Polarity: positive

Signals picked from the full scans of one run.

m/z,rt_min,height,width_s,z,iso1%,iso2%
414.586,4.86,6.1e0,4,-,-,-
1594.339,4.87,4.8e1,4,1,114,-
649.096,4.87,2.8e1,4,-,-,-
809.165,4.87,2.4e1,4,-,-,-
783.180,4.87,2.2e1,5,-,-,-
413.567,4.87,2.2e1,3,-,-,-
870.112,4.87,1.9e1,5,-,-,-
115.966,4.87,8.8e0,4,-,-,-
624.284,4.88,3.9e1,9,-,-,-
826.152,4.88,3.9e1,4,-,-,-
113.964,4.90,4.1e1,5,-,-,-
100.509,4.90,1.4e1,4,-,-,-
607.176,4.90,1.2e1,6,-,-,-
182.983,4.90,1.9e1,5,-,-,-
626.291,4.91,1.9e1,4,-,-,-
596.165,4.91,1.7e1,3,-,-,-
186.960,4.92,4.0e1,12,-,-,-
469.050,4.92,7.3e0,3,-,-,-
301.073,4.93,3.5e1,5,-,-,-
789.163,4.94,1.7e1,5,-,-,-
110.017,4.94,1.2e1,3,-,-,-
420.013,4.95,7.4e0,3,-,-,-
355.124,4.96,3.3e1,4,-,-,-
495.139,4.96,3.0e1,3,-,-,-
111.983,4.96,1.7e1,10,-,-,-
114.972,4.96,1.3e1,8,-,-,-
177.058,4.97,1.6e1,5,-,-,-
802.221,4.98,3.0e1,3,-,-,-
117.962,4.98,7.2e0,4,-,-,-
596.172,5.00,2.2e1,3,-,-,-
140.998,5.01,6.1e0,4,-,-,-
569.823,5.02,4.7e1,3,-,-,-
493.147,5.02,2.7e1,4,-,-,-
595.168,5.03,4.4e1,4,-,-,-
169.983,5.04,1.7e1,3,-,-,-
111.988,5.04,1.6e1,5,-,-,-
143.959,5.04,1.2e1,15,-,-,-
331.090,5.05,4.5e1,3,-,-,-
589.198,5.05,3.1e1,4,-,-,-
596.280,5.05,2.4e1,5,-,-,-
